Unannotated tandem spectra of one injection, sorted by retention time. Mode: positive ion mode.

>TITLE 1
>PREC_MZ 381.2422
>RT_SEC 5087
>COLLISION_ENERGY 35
Mass,RelativeIntensity
201.1966,0.03
207.2051,0.02
229.2681,0.02
231.1364,0.06
263.1162,0.03
295.1923,0.03
296.1976,0.10
297.2212,0.05
323.2615,0.04
335.2689,0.04
339.3265,0.04
340.1830,0.02
345.3856,0.02
362.3412,0.09
363.3422,1.00
364.3655,0.04
371.7845,0.03

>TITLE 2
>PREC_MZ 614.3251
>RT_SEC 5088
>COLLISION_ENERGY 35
Mass,RelativeIntensity
237.2282,0.15
281.3408,0.13
367.3240,0.18
415.2797,0.15
434.3674,0.26
445.4016,0.14
447.5370,0.22
479.4109,0.20
522.0372,0.19
529.4839,0.11
539.4818,0.17
553.3674,0.23
555.4810,0.12
558.2549,0.11
567.4404,0.19
570.5807,0.19
578.4986,0.22
582.5406,0.22
583.9656,0.16
595.3819,1.00
596.4622,0.84
597.5256,0.28

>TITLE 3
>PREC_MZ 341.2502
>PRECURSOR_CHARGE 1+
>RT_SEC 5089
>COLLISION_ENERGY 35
Mass,RelativeIntensity
135.0780,0.02
137.0654,0.03
145.1243,0.02
150.9489,0.03
163.1097,0.05
165.0285,0.02
203.1730,0.04
209.1149,0.03
221.1625,0.20
245.1696,0.05
247.2758,0.04
248.2597,0.02
249.2461,0.02
263.1482,0.05
269.2683,0.02
283.2992,0.03
284.9655,0.02
299.2848,0.02
307.2721,0.09
314.3093,0.12
324.3035,0.30
325.3336,1.00

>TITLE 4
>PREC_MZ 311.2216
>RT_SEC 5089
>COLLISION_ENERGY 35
Mass,RelativeIntensity
129.0123,0.04
252.9640,0.03
255.1190,0.02
270.0325,0.04
275.1265,0.05
283.1765,0.04
293.2693,1.00

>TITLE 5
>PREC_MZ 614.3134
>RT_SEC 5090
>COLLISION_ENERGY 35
Mass,RelativeIntensity
330.3331,0.14
369.2186,0.14
381.4020,0.13
389.2787,0.16
397.3515,0.25
445.4461,0.12
457.4092,0.12
486.3754,0.13
513.5739,0.14
519.3542,0.15
526.4106,0.13
539.8232,0.33
553.3375,0.20
554.3079,0.24
567.5012,0.13
569.4245,0.15
571.4696,0.12
595.5357,1.00
596.4227,0.90
597.3281,0.20
604.9362,0.12
605.6158,0.21

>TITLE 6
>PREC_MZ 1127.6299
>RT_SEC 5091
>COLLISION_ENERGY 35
Mass,RelativeIntensity
496.5340,0.32
607.6428,0.43
654.9455,0.12
661.3780,0.18
777.6825,0.50
790.4576,0.64
793.6057,0.12
815.4741,0.22
921.5535,0.34
945.4578,0.35
954.6556,0.44
957.5713,0.37
980.5013,0.63
1035.6140,0.87
1062.6990,0.24
1065.5276,0.18
1081.5818,0.40
1083.6421,1.00
1109.3743,0.50

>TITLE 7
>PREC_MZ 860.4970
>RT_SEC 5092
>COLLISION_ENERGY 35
Mass,RelativeIntensity
501.2173,0.45
521.3611,0.16
533.3388,0.14
546.1391,0.16
549.4907,0.48
550.5153,0.15
551.5237,0.24
574.5663,0.15
613.6636,0.25
651.7641,0.19
659.4582,0.16
687.6013,0.27
697.8940,0.15
706.5037,0.15
742.9543,0.27
747.5629,0.15
787.8895,0.22
792.3425,0.21
815.6275,0.19
824.5414,0.24
841.5893,1.00
842.4631,0.17

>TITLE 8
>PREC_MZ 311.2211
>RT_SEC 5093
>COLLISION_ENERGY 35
Mass,RelativeIntensity
111.0374,0.03
129.0085,0.03
237.1891,0.03
251.0075,0.03
253.1928,0.04
257.2980,0.03
265.2526,0.03
270.1273,0.05
275.2316,0.07
283.1670,0.05
293.3138,1.00
302.1780,0.02

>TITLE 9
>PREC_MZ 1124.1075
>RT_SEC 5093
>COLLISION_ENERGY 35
Mass,RelativeIntensity
502.1631,0.26
675.1272,0.43
780.3839,0.28
831.2789,0.26
849.5471,0.79
854.0957,0.21
865.5729,0.38
871.4205,0.21
873.4022,0.49
879.3273,0.49
890.4485,0.37
892.0193,0.50
938.9772,0.69
990.0936,0.80
991.0261,0.27
992.2788,1.00
1047.3942,0.79
1051.8832,0.51
1057.4468,0.30
1063.7180,0.67
1079.3853,0.59
1091.7130,0.51

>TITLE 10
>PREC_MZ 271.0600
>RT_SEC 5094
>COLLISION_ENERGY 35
Mass,RelativeIntensity
118.9907,0.19
121.0770,0.21
135.1480,0.11
144.8897,0.15
152.9488,0.85
159.0920,0.18
189.1889,0.10
197.1413,0.20
203.0293,0.77
213.0699,0.13
215.0372,0.30
224.9340,0.21
227.0826,0.18
229.1103,0.54
242.0907,0.16
243.0876,0.35
249.8158,0.14
252.2045,0.28
253.2208,1.00
254.2823,0.10
255.2249,0.10
256.1958,0.19

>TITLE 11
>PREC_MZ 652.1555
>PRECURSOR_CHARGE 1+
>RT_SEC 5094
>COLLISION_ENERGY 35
Mass,RelativeIntensity
271.0366,1.00
272.0828,0.16
403.2510,0.03
433.0782,0.07
475.1017,0.03
519.1620,0.60
520.2121,0.16
565.1716,0.08
566.3109,0.02
633.3804,0.09
634.3805,0.06

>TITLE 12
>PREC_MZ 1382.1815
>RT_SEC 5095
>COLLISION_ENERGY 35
Mass,RelativeIntensity
621.5096,0.92
860.9417,0.72
1205.6135,0.79
1292.8340,0.44
1345.8713,1.00

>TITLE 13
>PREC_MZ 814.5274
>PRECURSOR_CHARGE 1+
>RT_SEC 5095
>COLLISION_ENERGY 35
Mass,RelativeIntensity
333.8453,0.24
441.1663,0.19
472.3170,0.16
505.2783,0.51
506.2608,0.15
523.1597,0.41
532.4257,0.12
550.5959,0.16
573.8189,0.13
599.4858,0.32
623.3190,0.11
643.6420,0.16
663.5175,0.14
680.7584,0.13
717.8073,0.16
738.0994,0.17
768.4745,0.12
778.7794,0.38
782.4362,0.20
795.4466,0.14
796.5034,1.00
797.7626,0.21

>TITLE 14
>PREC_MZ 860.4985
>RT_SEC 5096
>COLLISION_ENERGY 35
Mass,RelativeIntensity
425.3436,0.14
475.2181,0.16
531.2762,0.13
535.4938,0.42
536.4478,0.12
547.4106,0.13
549.5416,0.49
550.2412,0.13
551.1245,0.27
574.2885,0.28
635.6638,0.13
645.6369,0.33
672.6878,0.10
692.2048,0.16
700.7792,0.10
724.7908,0.19
748.5552,0.16
773.7018,0.14
781.1711,0.14
813.7624,0.32
841.4543,0.13
842.5885,1.00

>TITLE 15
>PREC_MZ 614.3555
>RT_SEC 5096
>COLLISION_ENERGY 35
Mass,RelativeIntensity
266.3040,0.13
305.3483,0.14
351.3664,0.23
383.3329,0.13
432.8652,0.15
479.4991,0.12
500.1865,0.14
523.1580,0.12
525.3289,0.24
540.4704,0.11
553.3568,0.29
560.5840,0.15
567.6530,0.20
570.4710,0.17
572.4330,0.19
577.6151,0.27
579.1044,0.20
595.4919,1.00
596.5809,0.62
597.4748,0.21
600.7855,0.11
604.7569,0.18

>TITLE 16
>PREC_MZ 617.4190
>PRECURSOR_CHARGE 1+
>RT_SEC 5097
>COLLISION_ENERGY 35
Mass,RelativeIntensity
207.1511,0.05
221.0784,0.16
223.0707,0.06
233.1093,0.06
286.1841,0.23
287.2327,0.13
301.1919,0.06
317.2075,0.05
391.2792,0.11
397.2744,0.09
403.4111,0.06
407.2886,0.08
425.2775,0.07
433.2815,0.06
445.3398,0.09
519.2131,0.11
525.5048,0.08
537.4695,0.22
581.5262,0.30
598.6062,0.34
599.4931,1.00
600.4384,0.07

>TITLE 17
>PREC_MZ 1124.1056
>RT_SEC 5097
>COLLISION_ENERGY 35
Mass,RelativeIntensity
347.2837,0.17
367.9743,0.35
423.2578,0.27
437.2826,0.14
507.6003,0.60
551.2498,0.16
663.4502,0.25
697.4391,0.32
761.0582,0.31
779.6826,0.38
791.9160,0.70
799.5090,0.36
877.0814,0.37
889.1594,0.20
892.3962,0.17
956.9521,0.48
973.2856,0.33
989.5994,0.55
992.0032,0.64
1077.9653,0.40
1105.7299,1.00
1106.8331,0.21

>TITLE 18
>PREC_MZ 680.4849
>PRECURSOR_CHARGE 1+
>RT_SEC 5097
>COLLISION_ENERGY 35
Mass,RelativeIntensity
286.1487,0.08
301.0934,1.00
302.3389,0.02
339.3165,0.02
401.0110,0.03
449.3702,0.02
451.3718,0.02
455.1589,0.03
463.1257,0.06
505.2916,0.04
519.7161,0.02
524.0389,0.03
549.2379,0.63
593.6271,0.03
595.1666,0.05
597.6766,0.03
635.0280,0.07
654.3019,0.02
662.5240,0.06
663.4906,0.14
664.6761,0.03
665.5363,0.02

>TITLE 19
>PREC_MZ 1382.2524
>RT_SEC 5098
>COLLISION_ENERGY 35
Mass,RelativeIntensity
815.4801,0.91
1256.2716,0.44
1289.7864,1.00
1346.0966,0.59

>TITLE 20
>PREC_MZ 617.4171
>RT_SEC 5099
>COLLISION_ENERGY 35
Mass,RelativeIntensity
209.1576,0.08
221.2365,0.29
222.9820,0.07
233.1676,0.07
286.2682,0.14
373.3207,0.08
379.3336,0.14
391.4154,0.21
417.1826,0.07
419.1534,0.10
425.3586,0.20
475.2920,0.07
519.3595,0.08
524.5929,0.11
525.3771,0.17
537.4467,0.19
559.4702,0.09
573.1797,0.07
580.4749,0.06
581.4778,0.26
598.7411,0.30
599.5005,1.00

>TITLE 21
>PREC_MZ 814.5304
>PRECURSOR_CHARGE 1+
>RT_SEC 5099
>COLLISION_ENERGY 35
Mass,RelativeIntensity
251.2259,0.33
326.9116,0.31
328.9946,0.44
431.1240,0.29
480.2025,0.27
494.5072,0.27
499.3850,0.28
504.3123,0.45
523.3090,0.42
533.4617,0.47
552.9402,0.41
600.0175,0.25
620.6566,0.31
646.5177,0.33
652.7349,0.29
707.3401,0.32
760.8430,0.24
770.4193,0.40
781.9626,0.50
796.5618,1.00
797.7907,0.57
802.8015,0.24

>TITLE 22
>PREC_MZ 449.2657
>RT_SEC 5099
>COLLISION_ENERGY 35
Mass,RelativeIntensity
169.0955,0.10
187.0422,0.03
189.1038,0.04
267.1537,0.06
280.1532,0.04
284.9061,0.05
337.3017,1.00
351.2413,0.06
386.2800,0.05
388.9550,0.07
403.1102,0.04
405.4442,0.06
407.9465,0.06
413.2747,0.05
416.9028,0.06
419.1564,0.06
421.2507,0.06
426.3225,0.04
430.4287,0.22
431.3201,0.76
432.1858,0.05
440.1555,0.06

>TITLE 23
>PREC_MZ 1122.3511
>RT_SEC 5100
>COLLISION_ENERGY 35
Mass,RelativeIntensity
676.1286,0.06
746.1450,0.05
766.1447,0.06
767.2087,0.08
777.9812,0.08
826.2719,0.07
858.0308,0.05
878.1473,0.14
879.1365,0.12
890.1111,0.24
891.2058,0.06
927.6157,0.05
937.0848,0.06
938.3185,0.06
945.4651,0.07
987.5339,0.06
990.1025,1.00
990.8208,0.05
1001.2212,0.07
1022.5667,0.05
1023.9908,0.06
1075.9792,0.07

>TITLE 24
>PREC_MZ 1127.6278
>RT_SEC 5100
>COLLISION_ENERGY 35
Mass,RelativeIntensity
451.2545,0.37
497.7635,0.33
819.7223,0.41
830.4421,0.97
831.8347,0.61
881.5538,0.45
883.7780,0.45
903.0216,0.16
927.8921,0.85
955.6272,0.54
998.7244,0.29
1017.0190,1.00
1025.4923,0.28
1047.9861,0.20
1054.0222,0.60
1056.5422,0.69
1082.4469,0.20
1110.0681,0.34
1111.8706,0.73
1127.6267,0.73

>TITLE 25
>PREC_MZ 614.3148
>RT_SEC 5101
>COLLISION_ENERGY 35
Mass,RelativeIntensity
229.0511,0.12
305.3098,0.11
378.9068,0.15
391.8604,0.11
419.0649,0.13
482.7630,0.14
509.8030,0.10
539.5726,0.13
551.0589,0.13
552.5671,0.11
553.2127,0.14
554.2109,0.19
567.0089,0.13
567.7037,0.16
569.7376,0.17
570.5396,0.11
577.5321,0.15
578.4367,0.11
579.2115,0.11
588.2505,0.16
595.6157,0.81
596.5314,1.00

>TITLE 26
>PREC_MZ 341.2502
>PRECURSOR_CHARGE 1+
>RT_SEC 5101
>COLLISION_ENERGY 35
Mass,RelativeIntensity
121.0345,0.05
135.1250,0.06
149.0281,0.04
159.1018,0.02
217.1268,0.04
231.2039,0.05
243.1752,0.03
245.1389,0.04
247.2914,0.08
259.1480,0.02
299.2256,0.04
305.2013,0.04
312.2027,0.02
313.3559,0.02
323.2534,1.00

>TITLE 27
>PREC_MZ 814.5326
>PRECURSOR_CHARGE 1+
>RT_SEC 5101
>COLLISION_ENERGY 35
Mass,RelativeIntensity
255.7891,0.29
415.8805,0.28
505.5753,0.45
523.3135,0.52
533.3427,0.25
623.7877,0.21
650.0786,0.27
652.3742,0.25
656.5014,0.39
676.3561,0.25
678.5718,0.46
714.8279,0.31
715.7245,0.29
720.3109,0.31
743.5629,0.23
744.5351,0.30
753.6567,0.32
754.5291,0.54
771.0684,0.49
779.3895,0.25
795.9046,0.32
796.6251,1.00

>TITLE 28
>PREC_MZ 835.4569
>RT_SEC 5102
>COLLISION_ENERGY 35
Mass,RelativeIntensity
433.3196,0.24
491.5133,0.20
493.5885,0.11
507.4964,0.13
556.7139,0.10
584.0850,0.14
613.5724,0.14
629.6546,0.12
679.2647,0.11
680.0588,0.17
683.4747,0.10
693.6424,0.10
705.7487,0.19
723.5092,0.11
736.7667,0.12
748.4721,0.11
762.4704,0.20
773.4733,0.24
789.2465,0.15
793.9057,0.14
816.4170,0.38
817.5560,1.00

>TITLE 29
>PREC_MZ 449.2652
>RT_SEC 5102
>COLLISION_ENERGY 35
Mass,RelativeIntensity
169.0733,0.12
263.2480,0.07
267.1558,0.06
277.2717,0.04
323.1066,0.04
333.1359,0.04
337.3142,1.00
339.3719,0.04
343.0571,0.05
359.7318,0.06
373.1712,0.04
379.4326,0.05
389.3600,0.04
391.3264,0.07
408.3277,0.04
413.1742,0.16
417.0918,0.06
421.3609,0.04
430.6756,0.34
431.3252,0.81
432.9965,0.04
440.4379,0.06

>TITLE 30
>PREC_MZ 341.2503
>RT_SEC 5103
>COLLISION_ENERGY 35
Mass,RelativeIntensity
121.0510,0.04
135.0475,0.07
149.0992,0.04
217.1522,0.03
231.2451,0.05
243.3063,0.03
245.2223,0.03
299.1824,0.03
305.2794,0.05
313.2894,0.02
323.2079,1.00

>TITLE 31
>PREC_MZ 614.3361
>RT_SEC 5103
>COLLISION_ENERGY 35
Mass,RelativeIntensity
213.0554,0.11
327.2386,0.13
333.3257,0.13
367.1804,0.17
413.2858,0.12
458.4849,0.15
477.5410,0.11
517.4382,0.11
525.0274,0.13
531.8721,0.14
537.1899,0.15
555.3599,0.19
565.3027,0.11
567.3758,0.19
568.2349,0.18
569.4823,0.15
570.4752,0.15
577.3964,0.11
582.7572,0.20
595.6160,1.00
596.5370,0.30
597.3922,0.44

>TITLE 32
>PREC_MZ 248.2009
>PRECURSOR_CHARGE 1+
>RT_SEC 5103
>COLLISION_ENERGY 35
Mass,RelativeIntensity
104.9929,0.48
122.0052,1.00
207.1510,0.02

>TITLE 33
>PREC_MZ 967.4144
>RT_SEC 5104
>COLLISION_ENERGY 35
Mass,RelativeIntensity
289.2546,0.16
385.9960,0.18
519.4788,0.21
542.0088,0.29
674.0612,0.35
686.7811,0.14
695.5150,0.22
696.5717,0.14
760.4106,0.20
805.5458,0.20
832.7949,0.28
833.7819,0.17
845.2840,0.14
848.7413,0.30
849.8428,0.14
857.0828,0.17
893.3259,0.14
907.9370,0.38
912.7997,0.17
934.4167,0.46
949.0533,1.00
949.7903,0.19

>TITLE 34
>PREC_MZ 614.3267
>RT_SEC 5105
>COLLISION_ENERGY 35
Mass,RelativeIntensity
191.0333,0.12
263.3173,0.11
269.2181,0.12
311.3218,0.13
395.1868,0.12
423.2783,0.18
429.3420,0.17
433.3093,0.16
481.4031,0.12
521.4990,0.13
525.4545,0.11
546.6111,0.17
553.4782,0.17
554.5722,0.31
556.3228,0.13
569.4291,0.13
570.4588,0.10
579.2659,0.15
585.4048,0.17
590.9161,0.17
595.4263,1.00
596.4583,0.63

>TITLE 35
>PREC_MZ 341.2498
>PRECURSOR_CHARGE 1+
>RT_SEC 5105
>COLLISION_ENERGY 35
Mass,RelativeIntensity
109.0331,0.02
121.0399,0.04
135.0859,0.07
149.0482,0.03
187.0908,0.02
217.1743,0.02
231.2307,0.04
243.1651,0.03
245.2405,0.03
247.2322,0.09
299.2990,0.03
305.3265,0.03
323.1962,1.00

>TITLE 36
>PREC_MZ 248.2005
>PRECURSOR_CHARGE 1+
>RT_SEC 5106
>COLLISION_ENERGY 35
Mass,RelativeIntensity
104.9802,0.48
121.9736,1.00

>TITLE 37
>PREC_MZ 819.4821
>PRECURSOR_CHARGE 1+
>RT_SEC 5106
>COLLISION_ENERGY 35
Mass,RelativeIntensity
351.3174,0.12
491.4407,1.00
492.5184,0.03
569.4310,0.41
663.5242,0.05
749.5483,0.04
786.7365,0.03
801.4745,0.07
802.2944,0.02

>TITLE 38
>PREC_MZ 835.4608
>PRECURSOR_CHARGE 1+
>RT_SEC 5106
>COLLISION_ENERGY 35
Mass,RelativeIntensity
484.4081,0.18
485.2626,0.14
491.4745,0.15
507.0115,0.25
513.4958,0.21
522.9169,0.20
525.1961,0.52
578.1188,0.14
585.1940,0.34
635.2470,0.26
636.5624,0.25
691.3989,0.18
694.7402,0.39
697.4980,0.21
720.5386,0.16
748.5924,0.16
788.8239,0.27
789.7552,0.19
790.5245,0.18
803.6711,0.16
816.6843,1.00
817.4976,0.63

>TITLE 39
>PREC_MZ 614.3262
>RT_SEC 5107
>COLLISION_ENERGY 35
Mass,RelativeIntensity
279.2183,0.22
367.1305,0.14
369.2208,0.17
381.3314,0.18
405.2157,0.12
426.0216,0.13
447.6694,0.13
455.2637,0.13
471.3884,0.16
494.1089,0.13
521.3708,0.12
539.5858,0.24
553.3427,0.25
556.3453,0.16
568.4757,0.20
570.5695,0.22
573.3130,0.20
577.4354,0.30
578.5548,0.16
585.9648,0.17
595.5014,1.00
596.5023,0.87

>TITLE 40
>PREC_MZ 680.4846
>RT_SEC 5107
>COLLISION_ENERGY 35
Mass,RelativeIntensity
402.3442,0.21
424.4280,0.41
453.0720,0.25
492.3191,0.19
510.0628,0.23
515.6295,0.19
528.3662,0.24
532.8942,0.19
547.4067,0.33
553.5745,0.19
568.3566,0.57
586.1528,0.24
605.5633,0.24
606.3200,0.19
620.5186,0.35
632.8675,0.21
639.5579,0.24
643.9333,0.30
645.0833,0.67
661.8669,0.56
662.5753,1.00
663.7869,0.31

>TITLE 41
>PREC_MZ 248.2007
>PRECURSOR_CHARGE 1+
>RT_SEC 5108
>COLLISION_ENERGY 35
Mass,RelativeIntensity
104.9979,0.49
122.0007,1.00
207.1384,0.02
233.0129,0.02

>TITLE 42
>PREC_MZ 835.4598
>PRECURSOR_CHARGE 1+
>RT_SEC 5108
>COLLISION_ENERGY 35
Mass,RelativeIntensity
371.3943,0.25
493.3257,0.33
507.3755,0.20
585.4413,0.31
610.7368,0.23
632.5905,0.23
635.4147,0.66
654.5889,0.23
668.1833,0.38
681.4781,0.40
690.5152,0.21
747.8187,0.24
767.5526,0.46
775.3987,0.28
788.9043,0.32
789.7014,0.23
790.6327,0.70
793.6942,0.29
800.7230,0.22
802.8298,0.32
816.9904,0.97
817.7410,1.00

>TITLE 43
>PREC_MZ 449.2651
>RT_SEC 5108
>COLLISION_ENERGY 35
Mass,RelativeIntensity
169.0012,0.06
239.1591,0.05
249.1471,0.09
256.2462,0.07
263.2141,0.06
265.2958,0.06
267.1689,0.06
271.0954,0.05
280.7923,0.05
289.1237,0.05
337.3619,1.00
359.2473,0.06
378.9030,0.07
385.1374,0.07
389.1803,0.07
407.9881,0.05
413.2555,0.22
416.8092,0.06
430.4110,0.32
431.2388,0.98
432.1837,0.10
434.3560,0.06

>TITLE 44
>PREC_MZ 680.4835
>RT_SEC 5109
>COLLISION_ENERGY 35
Mass,RelativeIntensity
367.3199,0.07
377.3072,0.11
424.1376,0.11
477.4819,0.09
484.3850,0.08
491.2164,0.07
496.2887,0.11
509.2118,0.07
518.3032,0.07
525.2407,0.08
533.7967,0.08
548.5818,0.06
564.6136,0.11
604.7406,0.23
621.6722,0.08
634.1104,0.13
636.5527,0.08
637.7531,0.14
661.7265,0.40
662.5822,1.00
668.6217,0.09
671.9030,0.13

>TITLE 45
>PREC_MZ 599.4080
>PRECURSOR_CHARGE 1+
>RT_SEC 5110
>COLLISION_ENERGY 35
Mass,RelativeIntensity
209.1590,0.07
221.1772,0.40
235.1288,0.07
273.2491,0.08
275.2088,0.08
299.2075,0.12
303.3016,0.06
359.3275,0.07
369.3912,0.06
373.3463,0.07
391.3851,0.11
427.2695,0.21
441.3851,0.10
489.5001,0.10
507.4750,0.97
525.2507,0.08
539.2038,0.21
540.1646,0.07
563.3798,0.32
571.4809,0.07
580.8740,0.26
581.5284,1.00

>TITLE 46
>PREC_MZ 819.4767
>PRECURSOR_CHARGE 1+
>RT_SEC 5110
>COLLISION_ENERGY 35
Mass,RelativeIntensity
351.1676,0.07
407.2659,0.03
491.3646,1.00
492.3747,0.06
518.5878,0.02
569.4164,0.67
570.5057,0.03
657.5469,0.03
663.6470,0.06
664.9907,0.03
680.4645,0.02
705.3790,0.02
720.7486,0.02
749.6234,0.05
769.6575,0.02
773.4587,0.04
775.6874,0.03
800.5564,0.02
801.4589,0.07

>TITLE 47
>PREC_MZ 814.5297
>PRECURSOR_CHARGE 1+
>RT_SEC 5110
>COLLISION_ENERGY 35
Mass,RelativeIntensity
359.4128,0.11
365.2558,0.15
439.2816,0.09
503.4159,0.15
505.0505,0.10
505.7105,0.19
523.3590,0.38
551.3772,0.22
557.4559,0.20
560.5253,0.15
642.6180,0.30
650.3604,0.13
705.1677,0.11
715.7241,0.18
717.5336,0.29
729.2941,0.09
741.5806,0.19
769.4595,0.18
772.6620,0.11
777.2923,0.11
796.4493,0.18
797.5104,1.00

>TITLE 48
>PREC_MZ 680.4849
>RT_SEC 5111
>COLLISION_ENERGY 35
Mass,RelativeIntensity
331.6957,0.18
406.3827,0.26
409.4612,0.26
434.0074,0.18
436.7047,0.29
496.4319,0.19
500.6937,0.24
507.4708,0.16
535.1097,0.24
568.5988,0.15
570.3971,0.17
590.0161,0.29
611.7969,0.17
634.4296,0.17
635.1721,0.26
637.7624,0.20
648.6058,0.17
653.0845,0.21
661.7139,0.59
662.3152,1.00
663.1567,0.29
670.6132,0.21

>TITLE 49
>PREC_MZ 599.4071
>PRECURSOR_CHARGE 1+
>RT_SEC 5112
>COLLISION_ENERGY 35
Mass,RelativeIntensity
197.1449,0.06
207.1567,0.08
209.1481,0.09
221.1317,0.38
233.0384,0.08
247.0655,0.09
287.1717,0.11
299.0969,0.09
301.3477,0.06
307.3299,0.12
313.3002,0.08
391.2535,0.10
415.3297,0.06
419.1483,0.10
441.3143,0.07
507.5052,0.89
525.3744,0.15
539.3686,0.24
563.5823,0.23
566.3912,0.16
580.8065,0.44
581.5059,1.00

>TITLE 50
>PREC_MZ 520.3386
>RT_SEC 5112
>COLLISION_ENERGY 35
Mass,RelativeIntensity
184.0988,0.37
502.3941,1.00
503.3796,0.02

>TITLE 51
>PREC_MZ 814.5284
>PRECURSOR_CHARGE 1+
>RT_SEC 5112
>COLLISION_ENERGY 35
Mass,RelativeIntensity
455.1274,0.12
489.7126,0.13
491.4554,0.16
492.3252,0.14
505.3827,0.38
507.3546,0.26
534.2461,0.13
541.7450,0.13
631.3080,0.12
653.6964,0.13
659.9586,0.13
687.3590,0.14
739.0465,0.12
741.6941,0.17
745.4454,0.21
757.6575,0.13
759.5895,0.13
771.2119,0.15
779.5616,0.55
783.4671,0.15
796.4862,0.37
797.5395,1.00

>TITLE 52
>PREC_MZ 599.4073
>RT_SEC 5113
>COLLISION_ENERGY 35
Mass,RelativeIntensity
209.1530,0.09
221.0762,0.34
275.1885,0.07
299.2366,0.07
349.2811,0.10
365.4045,0.07
373.2089,0.07
377.3793,0.08
391.3161,0.16
419.2927,0.10
427.3805,0.07
481.7111,0.09
507.4714,0.66
525.4620,0.14
540.4655,0.07
541.5604,0.09
545.4346,0.07
553.3266,0.07
563.5154,0.08
566.3926,0.07
580.9379,0.25
581.6490,1.00

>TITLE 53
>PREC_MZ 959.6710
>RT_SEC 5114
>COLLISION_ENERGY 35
Mass,RelativeIntensity
407.3332,0.16
541.4538,0.20
651.2717,0.14
693.3879,0.22
697.2418,0.17
710.9962,0.17
735.7852,0.29
741.4684,0.16
797.1700,0.17
802.5565,0.15
805.6133,0.23
809.1104,0.22
819.8216,0.19
835.7375,0.32
861.4719,0.15
913.9551,0.27
915.2119,0.15
923.5889,0.15
927.3069,0.55
940.5645,0.24
941.2759,1.00
942.0438,0.36

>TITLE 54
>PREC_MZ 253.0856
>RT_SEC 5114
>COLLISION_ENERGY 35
Mass,RelativeIntensity
81.0154,0.06
129.0527,0.19
133.1422,0.05
147.1772,0.05
151.0228,0.91
161.0777,0.05
166.0858,0.05
174.9776,0.08
179.0580,0.17
183.1260,0.05
193.1999,0.08
195.1559,0.12
197.1772,1.00
207.1516,0.09
209.0205,0.08
209.9714,0.05
211.0957,0.20
217.1864,0.15
225.1530,0.23
234.1293,0.05
235.2174,0.70
238.0972,0.17

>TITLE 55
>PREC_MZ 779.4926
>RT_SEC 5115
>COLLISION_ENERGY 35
Mass,RelativeIntensity
271.2434,0.15
395.3659,0.15
429.0623,0.17
485.4586,0.13
545.1682,0.12
565.2719,0.14
567.1718,0.15
577.7096,0.18
579.4987,0.19
591.6924,0.15
608.9822,0.13
615.4542,0.20
617.5521,0.13
701.5434,0.12
719.7343,0.17
730.6865,0.25
733.1039,0.14
735.3867,0.31
736.1923,0.15
743.9828,0.29
747.9235,0.20
761.3495,1.00

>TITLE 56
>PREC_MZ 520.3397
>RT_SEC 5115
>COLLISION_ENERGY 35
Mass,RelativeIntensity
184.1207,0.35
475.3525,0.05
501.1282,0.02
502.3891,1.00
503.4320,0.02

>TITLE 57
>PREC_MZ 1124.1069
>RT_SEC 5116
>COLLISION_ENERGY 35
Mass,RelativeIntensity
537.7282,0.77
649.3266,0.23
705.3068,0.22
720.4677,0.74
731.5380,0.35
739.2457,0.23
781.4995,0.31
879.0361,0.20
880.1477,0.36
889.8058,0.52
893.1451,0.16
909.4767,0.23
955.4614,0.32
968.0520,0.53
989.6934,0.59
991.2438,0.79
992.3386,0.47
1055.0636,0.19
1079.4491,0.88
1091.2012,0.72
1105.3821,1.00
1106.0654,0.47

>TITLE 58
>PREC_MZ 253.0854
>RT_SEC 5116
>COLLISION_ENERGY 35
Mass,RelativeIntensity
121.0388,0.06
123.1139,0.09
129.0846,0.10
150.9692,1.00
152.0429,0.04
157.1383,0.04
169.1062,0.10
176.9158,0.05
179.0347,0.09
183.1132,0.07
193.0152,0.05
195.1761,0.11
197.1306,0.66
206.8901,0.14
209.0746,0.07
211.2274,0.17
217.2408,0.10
223.1386,0.04
225.1193,0.41
235.2420,0.52
237.1478,0.12
238.0511,0.20

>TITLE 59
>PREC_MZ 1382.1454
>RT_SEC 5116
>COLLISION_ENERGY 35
Mass,RelativeIntensity
709.3888,0.54
1037.1294,0.45
1183.8228,0.84
1215.5771,1.00
1219.7638,0.54
1265.3445,0.32
1363.3789,0.35

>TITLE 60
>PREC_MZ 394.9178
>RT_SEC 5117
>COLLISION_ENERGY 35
Mass,RelativeIntensity
147.0063,0.04
201.0461,0.03
302.2856,0.15
303.3053,0.02
337.2254,0.03
348.2909,1.00
349.3215,0.22
351.3183,0.02
359.3584,0.02
366.4256,0.02
376.3549,0.09
377.2816,0.16

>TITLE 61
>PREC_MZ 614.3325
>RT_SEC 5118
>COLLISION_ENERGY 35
Mass,RelativeIntensity
239.1521,0.17
297.1832,0.16
379.3383,0.10
393.4108,0.27
394.8710,0.12
415.2582,0.13
455.4590,0.13
475.3467,0.13
484.5166,0.19
539.5714,0.11
547.3268,0.15
549.7420,0.14
551.4117,0.12
565.0058,0.11
568.1995,0.18
569.3998,0.11
570.6640,0.22
572.6069,0.11
578.9791,0.11
595.3776,0.71
596.4733,1.00
597.2631,0.21

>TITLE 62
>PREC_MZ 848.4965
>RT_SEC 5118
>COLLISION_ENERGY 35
Mass,RelativeIntensity
384.6597,0.14
386.1928,0.08
422.1750,0.16
489.4960,0.24
491.4233,0.14
536.1308,0.11
552.2173,0.12
592.4059,0.09
622.6386,1.00
633.5835,0.17
659.6578,0.10
687.5433,0.08
691.4280,0.10
701.5991,0.11
710.9130,0.19
716.3590,0.14
735.3929,0.15
762.4610,0.15
784.1682,0.14
794.6710,0.11
829.6132,0.23
830.4254,0.38

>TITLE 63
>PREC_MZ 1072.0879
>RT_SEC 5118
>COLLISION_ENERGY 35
Mass,RelativeIntensity
451.3221,0.24
497.3151,0.21
508.7135,0.21
585.5692,0.29
625.3201,0.50
704.7714,0.33
755.7135,0.21
785.6833,0.42
835.7386,0.37
843.3477,0.21
885.9633,0.74
898.2334,0.45
900.1986,0.38
908.4288,0.63
915.8578,0.17
941.5402,0.40
970.6560,0.39
995.2499,0.27
1009.8696,0.55
1013.6975,0.30
1035.3588,0.33
1053.5442,1.00

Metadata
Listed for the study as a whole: Petroselinum crispum, blank sample
Mass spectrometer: LTQ-FT (Thermo Fisher Scientific)
Sample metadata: tissue: shoot; organism: Petroselinum crispum; treatment: cultivation shelf grown; cultivar: Paramount
Project: LC-MS analysis of parsley
Accession: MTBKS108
